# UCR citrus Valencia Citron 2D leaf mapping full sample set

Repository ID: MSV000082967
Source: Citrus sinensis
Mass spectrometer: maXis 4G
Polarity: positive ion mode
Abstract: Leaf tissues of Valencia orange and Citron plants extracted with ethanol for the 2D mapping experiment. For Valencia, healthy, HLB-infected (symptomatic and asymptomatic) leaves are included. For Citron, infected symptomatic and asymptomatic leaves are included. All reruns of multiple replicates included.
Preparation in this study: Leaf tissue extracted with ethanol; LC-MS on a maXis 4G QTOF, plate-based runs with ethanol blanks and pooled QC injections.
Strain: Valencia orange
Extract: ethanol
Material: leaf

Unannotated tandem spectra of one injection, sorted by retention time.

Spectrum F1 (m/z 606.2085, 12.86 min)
207.030; 20 / 223.065; 18 / 225.042; 100 / 227.040; 13 / 235.113; 14 / 285.009; 15 / 291.125; 68 / 292.123; 15 / 293.128; 11 / 299.064; 40 / 355.072; 45 / 357.068; 11 / 359.029; 27 / 371.098; 29 / 373.107; 11 / 429.089; 26 / 430.088; 10 / 447.128; 11

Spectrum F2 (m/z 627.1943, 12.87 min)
208.026; 1 / 225.043; 9 / 226.044; 3 / 227.039; 4 / 291.126; 3 / 292.128; 3 / 293.120; 3 / 299.054; 2 / 301.052; 1 / 355.069; 1 / 357.072; 1 / 371.099; 3 / 372.100; 2 / 373.102; 5 / 624.148; 1 / 624.235; 1 / 625.235; 6 / 627.195; 100

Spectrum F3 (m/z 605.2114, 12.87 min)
207.031; 28 / 209.006; 12 / 225.041; 100 / 226.047; 17 / 227.018; 12 / 266.996; 22 / 285.010; 11 / 291.125; 14 / 299.063; 12 / 341.015; 15 / 355.063; 15 / 356.064; 9 / 359.027; 31 / 371.102; 43 / 429.089; 19 / 430.090; 9 / 431.094; 23 / 589.170; 11

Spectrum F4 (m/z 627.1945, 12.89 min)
190.900; 3 / 209.167; 2 / 225.044; 4 / 226.045; 5 / 227.029; 4 / 291.126; 5 / 293.124; 11 / 299.063; 3 / 301.058; 4 / 371.116; 3 / 372.112; 2 / 373.097; 5 / 505.107; 2 / 624.159; 2 / 624.218; 3 / 625.165; 2 / 625.225; 7 / 627.194; 100

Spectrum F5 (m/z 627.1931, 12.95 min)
152.032; 7 / 195.064; 11 / 208.918; 8 / 225.042; 7 / 226.045; 13 / 227.201; 11 / 270.987; 7 / 271.125; 8 / 286.006; 7 / 291.112; 7 / 301.055; 7 / 310.314; 10 / 368.741; 12 / 372.079; 12 / 624.165; 7 / 624.266; 12 / 625.146; 7 / 627.191; 100

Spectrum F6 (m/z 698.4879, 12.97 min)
95.086; 2 / 115.109; 4 / 173.153; 5 / 214.130; 2 / 243.172; 3 / 249.082; 2 / 267.119; 2 / 272.699; 2 / 371.241; 2 / 376.047; 2 / 390.976; 2 / 453.350; 2 / 563.386; 2 / 695.207; 2 / 695.256; 2 / 696.230; 2 / 696.504; 2 / 698.487; 100

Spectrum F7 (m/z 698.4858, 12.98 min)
115.107; 3 / 167.060; 2 / 173.155; 4 / 191.909; 2 / 203.123; 2 / 214.155; 4 / 217.184; 2 / 243.174; 2 / 289.234; 2 / 369.119; 2 / 445.326; 3 / 465.388; 2 / 545.379; 2 / 678.082; 2 / 695.248; 2 / 695.759; 2 / 696.044; 2 / 698.489; 100

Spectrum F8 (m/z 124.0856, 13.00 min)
123.051; 1 / 123.088; 5 / 123.964; 13 / 124.036; 2 / 124.086; 100

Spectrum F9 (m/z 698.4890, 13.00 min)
113.055; 3 / 115.113; 4 / 121.103; 4 / 151.027; 3 / 170.090; 3 / 190.899; 3 / 190.999; 3 / 214.157; 2 / 369.117; 3 / 369.253; 5 / 445.304; 4 / 509.938; 3 / 695.229; 3 / 695.969; 3 / 696.006; 3 / 696.522; 4 / 696.944; 4 / 698.484; 100

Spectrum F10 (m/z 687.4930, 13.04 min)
81.029; 23 / 117.090; 32 / 173.155; 20 / 214.153; 19 / 223.066; 38 / 225.040; 30 / 231.195; 20 / 267.999; 31 / 285.006; 30 / 297.075; 35 / 300.057; 28 / 355.075; 31 / 371.098; 44 / 429.085; 15 / 545.387; 15 / 684.229; 83 / 684.469; 17 / 685.225; 100

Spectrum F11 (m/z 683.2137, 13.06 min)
207.032; 43 / 209.009; 22 / 223.062; 75 / 224.060; 20 / 225.041; 95 / 226.040; 15 / 266.997; 39 / 281.049; 25 / 283.023; 17 / 285.008; 30 / 297.081; 19 / 299.060; 100 / 300.063; 16 / 355.070; 92 / 356.077; 17 / 359.030; 33 / 371.100; 66 / 683.220; 36

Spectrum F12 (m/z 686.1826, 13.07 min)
207.032; 18 / 223.062; 79 / 224.063; 15 / 225.043; 80 / 281.051; 27 / 283.030; 20 / 285.009; 28 / 297.081; 41 / 299.061; 92 / 300.063; 19 / 355.069; 96 / 356.068; 36 / 359.028; 18 / 371.103; 100 / 372.101; 42 / 373.095; 19 / 429.087; 25 / 686.184; 80

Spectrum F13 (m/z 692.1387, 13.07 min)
223.067; 6 / 225.043; 12 / 226.046; 8 / 227.042; 11 / 285.014; 8 / 300.059; 11 / 301.060; 15 / 302.060; 7 / 355.071; 5 / 356.075; 5 / 357.067; 9 / 358.065; 5 / 372.104; 7 / 373.104; 8 / 431.089; 5 / 689.178; 10 / 690.184; 5 / 692.138; 100

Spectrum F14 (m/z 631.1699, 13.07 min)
171.015; 13 / 202.074; 10 / 215.980; 10 / 225.061; 27 / 226.040; 10 / 282.049; 12 / 285.029; 14 / 287.011; 26 / 299.070; 28 / 301.054; 10 / 313.141; 9 / 343.025; 10 / 357.067; 24 / 359.078; 10 / 371.102; 15 / 372.104; 16 / 373.099; 22 / 631.178; 100

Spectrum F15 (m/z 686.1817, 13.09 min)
207.031; 18 / 223.063; 74 / 224.061; 15 / 225.044; 85 / 226.043; 14 / 268.979; 15 / 281.050; 24 / 285.009; 57 / 297.081; 24 / 299.060; 100 / 300.064; 30 / 355.069; 61 / 359.028; 24 / 371.102; 67 / 372.103; 25 / 373.080; 18 / 431.088; 15 / 686.185; 23

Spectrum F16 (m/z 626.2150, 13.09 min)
207.033; 25 / 223.064; 47 / 224.065; 16 / 225.042; 67 / 267.000; 16 / 281.052; 20 / 283.032; 17 / 285.010; 58 / 297.083; 18 / 299.061; 66 / 300.059; 17 / 355.069; 77 / 359.027; 19 / 371.102; 100 / 372.102; 45 / 373.094; 19 / 445.120; 19 / 446.122; 20

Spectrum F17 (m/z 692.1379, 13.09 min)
209.009; 5 / 223.066; 6 / 224.064; 5 / 225.045; 17 / 227.038; 11 / 283.054; 8 / 299.060; 7 / 301.062; 11 / 302.054; 8 / 357.062; 9 / 372.106; 6 / 373.097; 11 / 631.172; 8 / 633.162; 6 / 689.179; 9 / 689.487; 11 / 690.162; 5 / 692.138; 100

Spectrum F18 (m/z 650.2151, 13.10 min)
147.065; 23 / 149.042; 41 / 167.052; 77 / 225.039; 100 / 226.038; 21 / 227.019; 21 / 239.096; 96 / 240.097; 32 / 285.005; 18 / 295.102; 28 / 296.103; 20 / 299.062; 87 / 359.028; 28 / 369.120; 71 / 370.108; 32 / 647.131; 19 / 647.165; 28 / 650.215; 50

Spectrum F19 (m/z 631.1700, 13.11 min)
223.063; 13 / 225.043; 13 / 225.060; 16 / 226.040; 7 / 267.999; 9 / 285.010; 10 / 286.008; 10 / 287.007; 13 / 299.058; 12 / 300.057; 8 / 301.059; 12 / 355.063; 8 / 356.078; 12 / 357.074; 8 / 371.100; 8 / 372.111; 7 / 373.097; 16 / 631.173; 100

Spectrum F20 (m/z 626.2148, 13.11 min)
223.063; 54 / 225.042; 49 / 226.044; 12 / 267.000; 21 / 281.054; 14 / 283.032; 17 / 285.008; 38 / 287.005; 13 / 297.083; 18 / 299.060; 69 / 300.061; 16 / 355.069; 49 / 356.071; 22 / 359.026; 15 / 371.101; 100 / 372.101; 24 / 373.100; 16 / 429.091; 14

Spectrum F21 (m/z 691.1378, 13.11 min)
223.061; 10 / 224.067; 9 / 225.055; 9 / 227.038; 9 / 283.044; 5 / 285.016; 5 / 299.063; 12 / 300.060; 7 / 301.060; 7 / 355.070; 8 / 356.071; 11 / 357.073; 13 / 371.102; 7 / 372.099; 5 / 373.104; 15 / 431.083; 7 / 631.168; 6 / 691.138; 100

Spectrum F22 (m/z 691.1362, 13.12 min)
223.062; 10 / 225.042; 16 / 226.039; 5 / 227.039; 8 / 285.006; 5 / 286.005; 5 / 297.080; 5 / 299.062; 18 / 300.063; 8 / 301.064; 6 / 355.069; 10 / 356.072; 10 / 357.064; 18 / 371.096; 8 / 372.100; 6 / 373.096; 10 / 374.101; 4 / 691.138; 100

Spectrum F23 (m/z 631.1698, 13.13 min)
149.044; 11 / 207.031; 8 / 224.060; 8 / 225.040; 23 / 227.041; 9 / 251.992; 8 / 285.028; 9 / 287.010; 10 / 297.099; 8 / 299.064; 16 / 301.058; 11 / 357.065; 7 / 363.017; 9 / 373.107; 6 / 375.078; 7 / 447.122; 11 / 629.179; 9 / 631.174; 100

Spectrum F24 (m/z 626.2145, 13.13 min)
149.042; 18 / 223.060; 37 / 225.052; 52 / 226.041; 17 / 281.051; 22 / 283.033; 23 / 285.005; 82 / 299.061; 100 / 300.055; 38 / 301.060; 21 / 355.070; 36 / 356.074; 18 / 371.097; 40 / 372.096; 27 / 373.090; 15 / 374.096; 19 / 445.120; 20 / 446.113; 18

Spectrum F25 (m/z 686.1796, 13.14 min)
223.061; 65 / 224.063; 14 / 225.042; 48 / 281.051; 19 / 285.008; 23 / 297.081; 44 / 298.081; 16 / 299.061; 61 / 300.061; 14 / 355.068; 100 / 356.068; 28 / 357.068; 14 / 359.023; 14 / 371.099; 97 / 372.100; 29 / 373.091; 25 / 429.088; 26 / 686.184; 32

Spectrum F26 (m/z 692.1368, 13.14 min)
223.063; 10 / 224.062; 7 / 225.042; 18 / 226.043; 6 / 227.034; 8 / 268.998; 5 / 281.051; 5 / 285.014; 5 / 287.006; 8 / 299.057; 13 / 300.060; 9 / 301.061; 11 / 355.071; 6 / 356.067; 8 / 357.068; 13 / 371.105; 4 / 372.111; 7 / 692.138; 100

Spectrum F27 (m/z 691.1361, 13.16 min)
223.063; 12 / 225.042; 8 / 226.042; 5 / 297.082; 9 / 298.081; 3 / 299.068; 8 / 300.064; 9 / 301.059; 6 / 355.075; 7 / 356.064; 8 / 357.067; 12 / 358.067; 3 / 371.099; 9 / 372.091; 5 / 373.097; 7 / 431.088; 5 / 688.182; 4 / 691.135; 100

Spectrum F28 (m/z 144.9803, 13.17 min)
121.964; 100 / 131.959; 20 / 144.981; 32

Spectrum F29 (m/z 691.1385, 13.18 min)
209.011; 9 / 223.060; 6 / 225.042; 9 / 226.044; 6 / 285.008; 6 / 297.079; 8 / 298.077; 8 / 299.076; 7 / 300.060; 6 / 301.059; 8 / 355.068; 12 / 356.064; 9 / 357.068; 20 / 371.104; 8 / 372.094; 14 / 373.100; 9 / 430.087; 6 / 691.138; 100

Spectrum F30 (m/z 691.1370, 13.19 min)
190.899; 15 / 223.059; 10 / 226.042; 11 / 277.218; 7 / 297.080; 9 / 298.072; 9 / 299.071; 15 / 301.058; 9 / 355.062; 7 / 371.106; 12 / 372.103; 10 / 373.095; 10 / 374.092; 12 / 430.090; 7 / 431.086; 9 / 507.087; 6 / 653.016; 6 / 691.130; 100

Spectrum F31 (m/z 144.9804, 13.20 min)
121.964; 100 / 131.959; 18 / 144.979; 30

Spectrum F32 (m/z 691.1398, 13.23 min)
101.092; 8 / 132.992; 8 / 226.041; 13 / 228.053; 10 / 236.069; 9 / 265.013; 8 / 298.252; 8 / 299.061; 42 / 302.061; 10 / 338.998; 8 / 357.074; 13 / 366.987; 9 / 373.098; 8 / 375.068; 13 / 426.047; 9 / 479.860; 8 / 648.901; 9 / 691.138; 100

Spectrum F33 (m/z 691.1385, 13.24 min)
167.057; 5 / 223.061; 7 / 225.046; 10 / 267.013; 4 / 297.090; 6 / 299.070; 7 / 300.063; 6 / 301.049; 6 / 355.074; 5 / 356.069; 6 / 360.030; 4 / 371.094; 13 / 372.106; 9 / 374.079; 6 / 493.351; 4 / 565.082; 6 / 689.191; 5 / 691.136; 100

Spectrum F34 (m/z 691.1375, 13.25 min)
148.063; 3 / 185.136; 3 / 223.066; 8 / 224.065; 5 / 225.041; 8 / 268.997; 3 / 281.048; 5 / 285.008; 4 / 299.084; 8 / 301.061; 5 / 349.773; 4 / 355.073; 5 / 373.102; 6 / 375.080; 5 / 430.096; 4 / 448.111; 4 / 581.124; 4 / 691.136; 100

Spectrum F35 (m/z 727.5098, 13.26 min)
157.104; 4 / 208.030; 6 / 214.970; 4 / 226.047; 4 / 231.196; 3 / 285.000; 3 / 299.077; 4 / 331.148; 4 / 355.063; 3 / 378.838; 4 / 393.040; 4 / 393.146; 4 / 467.165; 3 / 489.044; 3 / 642.921; 5 / 724.273; 5 / 725.279; 9 / 727.506; 100

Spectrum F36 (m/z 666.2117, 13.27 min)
167.053; 12 / 207.030; 17 / 223.060; 30 / 225.042; 100 / 226.040; 17 / 261.082; 12 / 281.051; 30 / 297.079; 15 / 299.060; 51 / 300.058; 19 / 355.069; 34 / 356.069; 18 / 371.105; 19 / 633.148; 22 / 649.183; 50 / 650.198; 29 / 651.183; 22 / 666.212; 74

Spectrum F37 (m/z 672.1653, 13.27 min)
87.043; 4 / 209.013; 5 / 215.989; 4 / 225.042; 19 / 226.046; 8 / 228.037; 6 / 266.012; 4 / 266.988; 5 / 285.002; 6 / 299.060; 6 / 300.053; 5 / 301.060; 5 / 320.081; 5 / 357.071; 11 / 364.283; 5 / 669.207; 12 / 670.209; 5 / 672.164; 100

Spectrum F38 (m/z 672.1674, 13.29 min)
91.055; 8 / 225.042; 13 / 226.047; 8 / 299.071; 9 / 302.057; 6 / 355.082; 9 / 356.072; 7 / 357.073; 5 / 358.062; 6 / 371.097; 7 / 429.090; 7 / 431.089; 6 / 637.160; 5 / 638.157; 6 / 652.171; 9 / 654.178; 5 / 669.205; 8 / 672.164; 100

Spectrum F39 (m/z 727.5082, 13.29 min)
90.973; 2 / 173.150; 6 / 190.896; 2 / 197.099; 2 / 214.161; 3 / 215.162; 3 / 299.064; 2 / 301.915; 2 / 356.083; 3 / 391.112; 2 / 441.215; 2 / 507.405; 3 / 716.525; 3 / 724.169; 6 / 724.599; 2 / 725.162; 3 / 725.479; 3 / 727.508; 100

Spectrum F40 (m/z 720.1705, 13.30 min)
115.111; 7 / 149.044; 7 / 167.056; 8 / 173.158; 11 / 214.156; 7 / 240.091; 8 / 287.004; 7 / 299.070; 7 / 361.028; 11 / 362.029; 10 / 429.094; 7 / 430.095; 15 / 431.085; 22 / 432.082; 11 / 433.079; 7 / 654.141; 8 / 691.149; 16 / 720.170; 100

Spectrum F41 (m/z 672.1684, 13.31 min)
106.975; 38 / 220.965; 35 / 225.044; 69 / 267.000; 82 / 285.009; 66 / 287.013; 42 / 299.048; 35 / 300.062; 46 / 355.084; 100 / 356.075; 60 / 357.051; 37 / 371.102; 58 / 462.795; 42 / 531.494; 49 / 597.430; 46 / 627.256; 43 / 639.137; 37 / 672.169; 52

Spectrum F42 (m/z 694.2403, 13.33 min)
209.009; 15 / 221.080; 12 / 225.041; 35 / 227.030; 13 / 281.051; 18 / 285.009; 14 / 289.113; 21 / 299.058; 51 / 300.063; 16 / 355.068; 100 / 356.073; 40 / 371.102; 26 / 373.061; 13 / 418.996; 13 / 577.129; 18 / 691.137; 63 / 692.139; 36 / 694.245; 52

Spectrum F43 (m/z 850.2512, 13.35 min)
149.043; 16 / 207.030; 16 / 223.061; 35 / 225.042; 63 / 266.996; 25 / 281.050; 20 / 285.008; 48 / 299.062; 64 / 355.068; 96 / 356.068; 29 / 359.025; 44 / 360.024; 16 / 371.101; 100 / 372.098; 32 / 373.094; 25 / 429.085; 20 / 445.117; 48 / 446.112; 18

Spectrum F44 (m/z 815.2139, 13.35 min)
149.043; 21 / 167.054; 17 / 221.082; 14 / 225.041; 21 / 239.094; 38 / 240.095; 13 / 266.996; 11 / 281.049; 13 / 285.011; 22 / 299.059; 67 / 300.057; 12 / 344.976; 15 / 355.067; 100 / 356.071; 22 / 357.063; 14 / 358.068; 11 / 359.027; 22 / 429.090; 17

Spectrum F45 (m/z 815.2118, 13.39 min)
147.065; 18 / 149.042; 13 / 167.055; 14 / 225.040; 12 / 239.093; 46 / 241.091; 12 / 281.053; 13 / 285.012; 25 / 299.063; 55 / 326.964; 12 / 344.976; 19 / 355.066; 100 / 356.070; 32 / 357.070; 27 / 359.032; 18 / 429.090; 19 / 503.106; 17 / 505.098; 12

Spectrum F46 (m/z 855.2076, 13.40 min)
223.060; 7 / 225.041; 6 / 285.007; 8 / 286.012; 8 / 287.001; 6 / 299.061; 8 / 355.069; 17 / 356.066; 7 / 357.066; 7 / 360.028; 6 / 371.098; 13 / 372.097; 10 / 373.099; 13 / 429.083; 6 / 445.113; 9 / 446.113; 7 / 447.126; 7 / 855.205; 100

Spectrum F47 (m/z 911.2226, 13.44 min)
149.043; 100 / 167.059; 28 / 226.046; 29 / 239.091; 29 / 299.053; 51 / 344.969; 28 / 355.066; 58 / 356.068; 25 / 371.104; 54 / 415.036; 26 / 418.994; 55 / 460.956; 35 / 489.053; 23 / 637.922; 23 / 638.095; 33 / 653.119; 54 / 654.121; 36 / 655.133; 24

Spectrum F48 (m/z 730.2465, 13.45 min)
223.064; 24 / 225.040; 40 / 239.095; 22 / 281.048; 26 / 285.009; 23 / 297.081; 29 / 299.064; 40 / 355.070; 79 / 356.073; 19 / 357.070; 19 / 359.027; 42 / 371.100; 100 / 372.100; 38 / 429.090; 90 / 445.120; 50 / 446.122; 18 / 447.112; 19 / 727.508; 25

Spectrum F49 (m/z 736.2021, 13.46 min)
209.007; 32 / 224.070; 30 / 225.043; 36 / 266.991; 36 / 284.045; 28 / 285.009; 30 / 297.036; 23 / 299.060; 38 / 301.052; 37 / 355.081; 33 / 357.068; 64 / 358.069; 42 / 361.020; 43 / 371.110; 23 / 373.101; 35 / 431.095; 32 / 447.125; 43 / 736.202; 100

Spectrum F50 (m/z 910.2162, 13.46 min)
149.043; 65 / 223.060; 41 / 225.043; 100 / 281.049; 42 / 299.065; 78 / 344.974; 45 / 355.066; 52 / 371.104; 77 / 415.037; 49 / 418.994; 44 / 429.086; 35 / 460.948; 36 / 475.000; 38 / 579.117; 55 / 581.118; 57 / 637.091; 49 / 653.120; 93 / 654.113; 34

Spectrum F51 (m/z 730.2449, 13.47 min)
149.037; 23 / 223.062; 53 / 225.039; 48 / 285.010; 59 / 297.076; 30 / 299.059; 42 / 301.057; 23 / 355.069; 78 / 356.067; 41 / 359.029; 70 / 371.100; 100 / 372.102; 43 / 373.091; 38 / 429.086; 78 / 430.088; 26 / 445.120; 92 / 447.115; 22 / 727.506; 28

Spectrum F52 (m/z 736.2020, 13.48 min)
101.056; 16 / 167.064; 16 / 209.012; 24 / 223.065; 20 / 225.043; 68 / 234.182; 21 / 266.997; 18 / 288.015; 14 / 301.060; 19 / 355.073; 27 / 356.069; 27 / 357.074; 17 / 361.021; 28 / 372.099; 14 / 373.101; 16 / 729.889; 21 / 731.580; 19 / 736.201; 100

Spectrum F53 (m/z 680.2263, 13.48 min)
149.044; 44 / 169.036; 28 / 207.031; 30 / 209.022; 23 / 223.058; 26 / 225.041; 100 / 227.034; 45 / 275.095; 52 / 281.050; 33 / 283.031; 37 / 284.035; 23 / 285.006; 58 / 299.057; 83 / 301.063; 28 / 355.071; 38 / 359.028; 28 / 663.190; 30 / 680.225; 79

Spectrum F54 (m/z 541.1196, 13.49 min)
168.056; 2 / 192.072; 1 / 225.032; 2 / 227.039; 2 / 283.045; 2 / 285.025; 2 / 299.061; 4 / 300.054; 2 / 301.058; 9 / 302.058; 3 / 346.974; 3 / 347.974; 2 / 505.111; 4 / 521.136; 5 / 537.160; 3 / 538.161; 3 / 539.164; 5 / 541.119; 100

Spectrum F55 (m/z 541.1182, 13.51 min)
149.046; 1 / 167.053; 2 / 225.043; 1 / 240.093; 2 / 281.046; 2 / 283.047; 2 / 299.059; 5 / 300.059; 5 / 301.057; 10 / 346.971; 2 / 417.027; 4 / 505.111; 6 / 506.099; 2 / 521.132; 2 / 522.140; 2 / 538.159; 7 / 539.167; 1 / 541.119; 100

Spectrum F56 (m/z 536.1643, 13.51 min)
149.044; 23 / 167.054; 43 / 225.045; 14 / 281.048; 27 / 283.037; 13 / 299.058; 100 / 300.058; 18 / 301.062; 15 / 326.963; 16 / 344.975; 22 / 359.029; 13 / 415.030; 28 / 416.032; 11 / 503.121; 13 / 504.107; 17 / 506.102; 15 / 520.137; 15 / 536.167; 11

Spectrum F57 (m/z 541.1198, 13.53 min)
149.043; 5 / 169.046; 4 / 223.061; 2 / 281.053; 2 / 299.059; 8 / 301.057; 7 / 344.968; 3 / 418.027; 2 / 505.105; 7 / 506.119; 3 / 521.141; 6 / 522.138; 4 / 536.161; 5 / 537.157; 6 / 538.164; 5 / 539.149; 2 / 539.175; 2 / 541.120; 100

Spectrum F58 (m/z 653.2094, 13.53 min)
144.091; 8 / 184.883; 7 / 192.996; 10 / 215.991; 9 / 223.074; 7 / 225.061; 7 / 227.014; 10 / 241.005; 12 / 279.109; 10 / 314.073; 8 / 342.015; 9 / 373.103; 9 / 446.070; 7 / 505.069; 9 / 623.769; 9 / 636.154; 10 / 650.238; 12 / 653.207; 100

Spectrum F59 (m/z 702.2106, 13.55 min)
207.029; 20 / 225.041; 100 / 226.041; 62 / 227.038; 75 / 228.044; 14 / 285.007; 14 / 291.129; 24 / 292.132; 17 / 294.114; 14 / 299.057; 23 / 301.055; 20 / 356.070; 23 / 357.066; 23 / 358.069; 15 / 373.103; 16 / 699.254; 38 / 700.280; 15 / 702.210; 85

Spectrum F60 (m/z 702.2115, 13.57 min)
207.031; 21 / 208.029; 17 / 225.043; 84 / 226.042; 81 / 227.039; 60 / 228.040; 28 / 283.022; 18 / 291.124; 34 / 292.123; 24 / 294.125; 19 / 353.267; 21 / 358.065; 28 / 371.254; 36 / 373.097; 30 / 432.089; 18 / 699.261; 42 / 700.251; 21 / 702.215; 100
